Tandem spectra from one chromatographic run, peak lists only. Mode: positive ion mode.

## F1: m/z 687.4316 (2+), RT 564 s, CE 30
- Ion at 102.068, int. 1163
- Ion at 117.091, int. 788
- Ion at 124.081, int. 686
- Ion at 131.070, int. 757
- Ion at 133.086, int. 9999
- Ion at 155.099, int. 480
- Ion at 177.112, int. 3281
- Ion at 199.126, int. 524
- Ion at 207.639, int. 518
- Ion at 221.139, int. 1705
- Ion at 229.652, int. 933
- Ion at 243.152, int. 587
- Ion at 251.665, int. 959
- Ion at 273.678, int. 718
- Ion at 670.408, int. 526
- Ion at 678.920, int. 3625
- Ion at 679.422, int. 1525
- Ion at 687.433, int. 4585

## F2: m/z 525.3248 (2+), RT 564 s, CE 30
- Ion at 73.029, int. 9999
- Ion at 80.055, int. 1413
- Ion at 87.044, int. 2261
- Ion at 89.060, int. 9501
- Ion at 102.068, int. 1286
- Ion at 117.055, int. 792
- Ion at 124.081, int. 1006
- Ion at 133.086, int. 6059
- Ion at 177.112, int. 2280
- Ion at 205.108, int. 681
- Ion at 221.139, int. 797
- Ion at 229.652, int. 870
- Ion at 251.665, int. 835
- Ion at 494.301, int. 727
- Ion at 502.814, int. 1388
- Ion at 503.316, int. 739
- Ion at 516.815, int. 1058
- Ion at 525.326, int. 900

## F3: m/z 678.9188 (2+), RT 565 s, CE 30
- Ion at 102.068, int. 900
- Ion at 117.091, int. 809
- Ion at 124.081, int. 652
- Ion at 131.070, int. 898
- Ion at 133.086, int. 9999
- Ion at 155.099, int. 464
- Ion at 175.097, int. 487
- Ion at 177.112, int. 4143
- Ion at 199.125, int. 948
- Ion at 207.639, int. 744
- Ion at 221.139, int. 2485
- Ion at 229.652, int. 1198
- Ion at 243.151, int. 991
- Ion at 251.665, int. 942
- Ion at 265.165, int. 500
- Ion at 273.678, int. 497
- Ion at 283.175, int. 477
- Ion at 1048.647, int. 454

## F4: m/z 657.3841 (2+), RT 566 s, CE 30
- Ion at 103.039, int. 9999
- Ion at 109.057, int. 679
- Ion at 117.091, int. 624
- Ion at 131.070, int. 1221
- Ion at 133.086, int. 8241
- Ion at 147.065, int. 1473
- Ion at 175.097, int. 662
- Ion at 177.112, int. 3462
- Ion at 191.091, int. 972
- Ion at 221.138, int. 1330
- Ion at 229.652, int. 787
- Ion at 235.118, int. 608
- Ion at 236.642, int. 622
- Ion at 258.654, int. 695
- Ion at 639.870, int. 1507
- Ion at 640.369, int. 727
- Ion at 648.873, int. 1562
- Ion at 657.385, int. 5468

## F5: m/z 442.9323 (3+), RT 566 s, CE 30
- Ion at 97.425, int. 666
- Ion at 102.068, int. 2259
- Ion at 103.039, int. 5507
- Ion at 109.057, int. 547
- Ion at 124.081, int. 1218
- Ion at 129.055, int. 630
- Ion at 131.070, int. 1351
- Ion at 133.086, int. 9999
- Ion at 146.094, int. 897
- Ion at 155.099, int. 1203
- Ion at 175.096, int. 829
- Ion at 177.112, int. 5073
- Ion at 184.102, int. 540
- Ion at 199.125, int. 2002
- Ion at 206.115, int. 554
- Ion at 221.139, int. 2693
- Ion at 243.152, int. 1017
- Ion at 265.165, int. 696

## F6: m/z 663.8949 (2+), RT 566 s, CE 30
- Ion at 102.068, int. 925
- Ion at 103.039, int. 8798
- Ion at 109.057, int. 462
- Ion at 117.091, int. 797
- Ion at 131.070, int. 1346
- Ion at 133.086, int. 9999
- Ion at 147.065, int. 935
- Ion at 155.099, int. 488
- Ion at 175.097, int. 923
- Ion at 177.112, int. 3918
- Ion at 191.092, int. 542
- Ion at 199.125, int. 934
- Ion at 207.638, int. 604
- Ion at 221.139, int. 1938
- Ion at 229.652, int. 1112
- Ion at 235.118, int. 680
- Ion at 243.152, int. 789
- Ion at 251.665, int. 686

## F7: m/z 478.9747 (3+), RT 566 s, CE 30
- Ion at 102.068, int. 2202
- Ion at 124.081, int. 1101
- Ion at 133.086, int. 9999
- Ion at 146.094, int. 593
- Ion at 155.099, int. 1063
- Ion at 177.112, int. 4831
- Ion at 199.125, int. 1725
- Ion at 207.639, int. 694
- Ion at 221.139, int. 3286
- Ion at 229.652, int. 744
- Ion at 243.152, int. 1584
- Ion at 251.665, int. 980
- Ion at 265.165, int. 665
- Ion at 270.841, int. 544
- Ion at 273.678, int. 573
- Ion at 452.947, int. 593
- Ion at 467.625, int. 1379
- Ion at 467.959, int. 995

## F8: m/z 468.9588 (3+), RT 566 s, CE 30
- Ion at 102.068, int. 2190
- Ion at 103.039, int. 5722
- Ion at 124.081, int. 1214
- Ion at 129.055, int. 1087
- Ion at 131.070, int. 2016
- Ion at 133.086, int. 9999
- Ion at 147.065, int. 1312
- Ion at 175.097, int. 1048
- Ion at 177.112, int. 4936
- Ion at 199.126, int. 1603
- Ion at 221.139, int. 2392
- Ion at 285.160, int. 1738
- Ion at 343.166, int. 2409
- Ion at 344.173, int. 8310
- Ion at 345.143, int. 1152
- Ion at 345.179, int. 2729
- Ion at 451.605, int. 1860
- Ion at 451.939, int. 1279

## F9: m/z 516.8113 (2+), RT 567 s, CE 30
- Ion at 73.029, int. 9999
- Ion at 80.055, int. 700
- Ion at 87.044, int. 1564
- Ion at 89.060, int. 8437
- Ion at 102.068, int. 581
- Ion at 117.055, int. 857
- Ion at 124.081, int. 420
- Ion at 133.086, int. 5156
- Ion at 155.099, int. 448
- Ion at 177.112, int. 2080
- Ion at 199.125, int. 727
- Ion at 205.107, int. 696
- Ion at 221.139, int. 1341
- Ion at 229.652, int. 403
- Ion at 243.152, int. 547

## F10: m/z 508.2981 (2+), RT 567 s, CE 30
- Ion at 73.029, int. 7909
- Ion at 73.065, int. 467
- Ion at 80.055, int. 1747
- Ion at 87.044, int. 2355
- Ion at 89.060, int. 9999
- Ion at 102.068, int. 1465
- Ion at 117.055, int. 685
- Ion at 124.081, int. 837
- Ion at 131.070, int. 445
- Ion at 133.086, int. 6620
- Ion at 146.094, int. 501
- Ion at 155.099, int. 752
- Ion at 177.112, int. 3242
- Ion at 199.125, int. 1317
- Ion at 221.139, int. 1929
- Ion at 243.152, int. 541

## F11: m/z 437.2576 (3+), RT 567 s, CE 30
- Ion at 102.068, int. 2634
- Ion at 103.039, int. 4523
- Ion at 103.075, int. 663
- Ion at 109.057, int. 568
- Ion at 117.091, int. 845
- Ion at 124.081, int. 2014
- Ion at 129.055, int. 836
- Ion at 131.070, int. 1420
- Ion at 133.086, int. 9999
- Ion at 146.094, int. 1250
- Ion at 147.065, int. 615
- Ion at 155.099, int. 1927
- Ion at 164.105, int. 726
- Ion at 175.097, int. 906
- Ion at 177.112, int. 4997
- Ion at 199.126, int. 1582
- Ion at 221.139, int. 1993
- Ion at 283.175, int. 701

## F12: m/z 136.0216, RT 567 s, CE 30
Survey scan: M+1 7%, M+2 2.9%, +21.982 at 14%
- Ion at 67.789, int. 6371
- Ion at 67.793, int. 6659
- Ion at 69.146, int. 1315
- Ion at 85.785, int. 1214
- Ion at 97.422, int. 2903
- Ion at 97.428, int. 2998
- Ion at 98.649, int. 1282
- Ion at 127.929, int. 1423
- Ion at 136.021, int. 9999

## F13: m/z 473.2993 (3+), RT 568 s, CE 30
- Ion at 102.068, int. 2171
- Ion at 124.081, int. 1120
- Ion at 131.070, int. 601
- Ion at 133.086, int. 9999
- Ion at 146.094, int. 682
- Ion at 155.099, int. 1202
- Ion at 177.112, int. 5219
- Ion at 180.102, int. 2761
- Ion at 181.106, int. 1429
- Ion at 199.125, int. 2147
- Ion at 221.139, int. 2798
- Ion at 229.652, int. 905
- Ion at 243.152, int. 1398
- Ion at 251.665, int. 675
- Ion at 265.164, int. 878
- Ion at 283.176, int. 698
- Ion at 304.174, int. 759
- Ion at 348.163, int. 1466

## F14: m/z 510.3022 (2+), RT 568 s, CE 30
- Ion at 73.029, int. 9999
- Ion at 87.044, int. 4487
- Ion at 89.060, int. 7748
- Ion at 102.068, int. 540
- Ion at 103.039, int. 4060
- Ion at 103.076, int. 559
- Ion at 117.055, int. 2553
- Ion at 131.070, int. 1019
- Ion at 133.086, int. 4763
- Ion at 161.081, int. 524
- Ion at 177.112, int. 1442
- Ion at 205.108, int. 518
- Ion at 221.140, int. 491
- Ion at 229.651, int. 482
- Ion at 479.277, int. 798
- Ion at 487.790, int. 1251
- Ion at 501.791, int. 662
- Ion at 510.304, int. 1241

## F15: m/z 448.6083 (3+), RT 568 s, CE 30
- Ion at 102.068, int. 1924
- Ion at 103.039, int. 7265
- Ion at 103.075, int. 729
- Ion at 124.081, int. 1279
- Ion at 131.070, int. 1398
- Ion at 133.086, int. 9999
- Ion at 134.089, int. 615
- Ion at 146.094, int. 628
- Ion at 147.066, int. 899
- Ion at 155.099, int. 1340
- Ion at 164.104, int. 602
- Ion at 175.096, int. 636
- Ion at 177.112, int. 4182
- Ion at 199.125, int. 1565
- Ion at 221.139, int. 2123
- Ion at 243.152, int. 1178
- Ion at 265.165, int. 582
- Ion at 430.332, int. 1898

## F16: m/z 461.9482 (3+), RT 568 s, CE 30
- Ion at 102.067, int. 3008
- Ion at 117.091, int. 419
- Ion at 124.081, int. 1800
- Ion at 131.070, int. 557
- Ion at 133.086, int. 9999
- Ion at 134.089, int. 503
- Ion at 146.094, int. 1194
- Ion at 155.099, int. 1722
- Ion at 164.104, int. 773
- Ion at 168.107, int. 501
- Ion at 177.112, int. 5595
- Ion at 177.614, int. 438
- Ion at 199.125, int. 2159
- Ion at 221.138, int. 2054
- Ion at 239.148, int. 443
- Ion at 243.151, int. 446
- Ion at 265.165, int. 436
- Ion at 283.175, int. 696

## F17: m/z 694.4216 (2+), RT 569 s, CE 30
- Ion at 102.068, int. 1079
- Ion at 103.039, int. 8520
- Ion at 117.091, int. 1059
- Ion at 131.070, int. 1739
- Ion at 133.086, int. 9896
- Ion at 147.065, int. 1941
- Ion at 175.096, int. 860
- Ion at 177.112, int. 3532
- Ion at 191.091, int. 1182
- Ion at 221.138, int. 1504
- Ion at 229.652, int. 1211
- Ion at 251.665, int. 1305
- Ion at 273.678, int. 825
- Ion at 676.903, int. 4140
- Ion at 677.404, int. 2312
- Ion at 685.909, int. 2184
- Ion at 686.409, int. 1128
- Ion at 694.422, int. 9999

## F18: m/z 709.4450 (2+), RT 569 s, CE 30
- Ion at 102.068, int. 1150
- Ion at 117.091, int. 651
- Ion at 124.081, int. 715
- Ion at 131.070, int. 721
- Ion at 133.086, int. 9999
- Ion at 177.112, int. 3610
- Ion at 199.125, int. 647
- Ion at 207.639, int. 608
- Ion at 221.138, int. 1659
- Ion at 229.652, int. 1223
- Ion at 243.151, int. 695
- Ion at 251.665, int. 1049
- Ion at 273.677, int. 900
- Ion at 692.417, int. 602
- Ion at 700.932, int. 4079
- Ion at 701.433, int. 2169
- Ion at 709.445, int. 6044
- Ion at 1092.673, int. 539

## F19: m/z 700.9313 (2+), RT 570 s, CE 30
- Ion at 102.067, int. 1020
- Ion at 117.091, int. 748
- Ion at 124.081, int. 592
- Ion at 131.070, int. 807
- Ion at 133.086, int. 9999
- Ion at 155.099, int. 459
- Ion at 175.097, int. 524
- Ion at 177.112, int. 3940
- Ion at 199.125, int. 1221
- Ion at 207.639, int. 722
- Ion at 221.138, int. 2317
- Ion at 229.652, int. 1308
- Ion at 243.152, int. 1110
- Ion at 251.665, int. 966
- Ion at 265.165, int. 511
- Ion at 273.678, int. 638
- Ion at 283.175, int. 432
- Ion at 1092.671, int. 478

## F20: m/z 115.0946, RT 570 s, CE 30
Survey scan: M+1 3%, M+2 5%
- Ion at 52.727, int. 9213
- Ion at 55.462, int. 9882
- Ion at 60.060, int. 9999
- Ion at 80.776, int. 8305
- Ion at 98.050, int. 9657
- Ion at 113.033, int. 9716

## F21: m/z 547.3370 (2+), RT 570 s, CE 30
- Ion at 80.055, int. 1059
- Ion at 87.044, int. 1993
- Ion at 89.060, int. 9999
- Ion at 102.068, int. 1139
- Ion at 117.054, int. 723
- Ion at 117.091, int. 600
- Ion at 124.081, int. 723
- Ion at 133.086, int. 6650
- Ion at 177.112, int. 2600
- Ion at 199.126, int. 559
- Ion at 205.107, int. 577
- Ion at 221.139, int. 1316
- Ion at 229.652, int. 685
- Ion at 243.151, int. 807
- Ion at 251.665, int. 601
- Ion at 524.828, int. 1147
- Ion at 538.826, int. 768
- Ion at 547.337, int. 1431

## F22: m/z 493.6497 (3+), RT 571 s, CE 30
- Ion at 102.068, int. 1937
- Ion at 124.081, int. 1053
- Ion at 131.070, int. 690
- Ion at 133.086, int. 9999
- Ion at 155.099, int. 1229
- Ion at 177.112, int. 4741
- Ion at 199.125, int. 1847
- Ion at 207.638, int. 708
- Ion at 221.139, int. 2746
- Ion at 229.652, int. 1105
- Ion at 243.151, int. 1258
- Ion at 251.664, int. 726
- Ion at 265.165, int. 692
- Ion at 273.678, int. 553
- Ion at 283.176, int. 552
- Ion at 467.620, int. 615
- Ion at 482.299, int. 741
- Ion at 482.633, int. 707

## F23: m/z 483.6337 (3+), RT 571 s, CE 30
- Ion at 102.068, int. 1636
- Ion at 103.039, int. 4782
- Ion at 124.081, int. 1160
- Ion at 131.070, int. 1649
- Ion at 133.086, int. 9999
- Ion at 134.090, int. 868
- Ion at 147.065, int. 1389
- Ion at 155.099, int. 916
- Ion at 175.096, int. 1049
- Ion at 177.112, int. 4118
- Ion at 199.125, int. 1199
- Ion at 221.139, int. 2517
- Ion at 243.152, int. 1214
- Ion at 454.788, int. 906
- Ion at 455.292, int. 980
- Ion at 466.280, int. 2084
- Ion at 466.612, int. 945
- Ion at 472.290, int. 770

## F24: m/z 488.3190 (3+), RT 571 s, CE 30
- Ion at 102.068, int. 1763
- Ion at 124.081, int. 1203
- Ion at 131.070, int. 891
- Ion at 133.086, int. 9999
- Ion at 134.089, int. 633
- Ion at 155.099, int. 904
- Ion at 177.112, int. 4267
- Ion at 199.126, int. 1321
- Ion at 207.639, int. 746
- Ion at 221.139, int. 2822
- Ion at 229.652, int. 876
- Ion at 243.153, int. 893
- Ion at 251.664, int. 615
- Ion at 265.165, int. 630
- Ion at 283.176, int. 592
- Ion at 700.935, int. 776
- Ion at 709.446, int. 1067
- Ion at 709.950, int. 633

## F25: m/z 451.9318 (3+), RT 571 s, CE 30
- Ion at 102.068, int. 2685
- Ion at 103.039, int. 4885
- Ion at 109.057, int. 900
- Ion at 124.081, int. 1544
- Ion at 129.054, int. 623
- Ion at 131.070, int. 1401
- Ion at 133.086, int. 9999
- Ion at 146.094, int. 1035
- Ion at 153.083, int. 573
- Ion at 155.099, int. 1752
- Ion at 164.104, int. 679
- Ion at 168.107, int. 632
- Ion at 175.096, int. 860
- Ion at 177.112, int. 5312
- Ion at 199.125, int. 1959
- Ion at 221.139, int. 2044
- Ion at 265.164, int. 509
- Ion at 283.175, int. 718

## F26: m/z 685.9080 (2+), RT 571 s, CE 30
- Ion at 102.067, int. 748
- Ion at 103.039, int. 7553
- Ion at 117.091, int. 817
- Ion at 131.070, int. 1288
- Ion at 133.086, int. 9999
- Ion at 147.066, int. 654
- Ion at 175.096, int. 669
- Ion at 177.112, int. 3352
- Ion at 191.091, int. 559
- Ion at 199.126, int. 778
- Ion at 221.139, int. 1614
- Ion at 229.652, int. 652
- Ion at 235.118, int. 622
- Ion at 243.152, int. 580
- Ion at 251.666, int. 771
- Ion at 258.655, int. 473
- Ion at 399.098, int. 475
- Ion at 649.267, int. 751

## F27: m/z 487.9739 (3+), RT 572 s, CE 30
- Ion at 102.068, int. 1656
- Ion at 117.091, int. 644
- Ion at 124.081, int. 1086
- Ion at 131.070, int. 586
- Ion at 133.086, int. 9999
- Ion at 134.089, int. 648
- Ion at 155.099, int. 1262
- Ion at 177.112, int. 4970
- Ion at 199.125, int. 2088
- Ion at 207.639, int. 598
- Ion at 221.139, int. 2644
- Ion at 221.640, int. 474
- Ion at 229.652, int. 778
- Ion at 243.152, int. 1307
- Ion at 251.665, int. 589
- Ion at 265.165, int. 915
- Ion at 283.177, int. 492
- Ion at 709.443, int. 546

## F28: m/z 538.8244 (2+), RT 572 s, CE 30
- Ion at 80.055, int. 917
- Ion at 87.044, int. 1865
- Ion at 89.060, int. 9999
- Ion at 102.068, int. 622
- Ion at 117.055, int. 1189
- Ion at 117.091, int. 470
- Ion at 124.081, int. 444
- Ion at 131.070, int. 542
- Ion at 133.086, int. 5869
- Ion at 177.112, int. 2401
- Ion at 199.125, int. 903
- Ion at 205.107, int. 856
- Ion at 221.138, int. 1299
- Ion at 229.652, int. 509
- Ion at 243.152, int. 432
- Ion at 510.323, int. 927
- Ion at 510.826, int. 503

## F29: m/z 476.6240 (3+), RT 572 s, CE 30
- Ion at 102.068, int. 2990
- Ion at 111.073, int. 405
- Ion at 117.091, int. 440
- Ion at 124.081, int. 1843
- Ion at 131.070, int. 612
- Ion at 133.086, int. 9999
- Ion at 134.089, int. 499
- Ion at 146.094, int. 849
- Ion at 155.099, int. 2085
- Ion at 164.105, int. 773
- Ion at 168.107, int. 516
- Ion at 177.112, int. 5878
- Ion at 199.125, int. 2235
- Ion at 199.627, int. 596
- Ion at 221.139, int. 2147
- Ion at 239.149, int. 406
- Ion at 283.175, int. 677

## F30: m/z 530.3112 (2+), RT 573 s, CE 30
- Ion at 80.055, int. 1708
- Ion at 87.044, int. 2676
- Ion at 89.060, int. 9999
- Ion at 102.068, int. 1324
- Ion at 117.054, int. 921
- Ion at 117.091, int. 406
- Ion at 124.081, int. 922
- Ion at 131.070, int. 547
- Ion at 133.086, int. 7485
- Ion at 134.089, int. 405
- Ion at 146.094, int. 489
- Ion at 155.099, int. 1223
- Ion at 164.105, int. 464
- Ion at 177.112, int. 3911
- Ion at 199.126, int. 1501
- Ion at 221.139, int. 1910
- Ion at 239.103, int. 5263
- Ion at 243.152, int. 571

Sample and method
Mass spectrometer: Thermo Scientific Q Exactive Plus
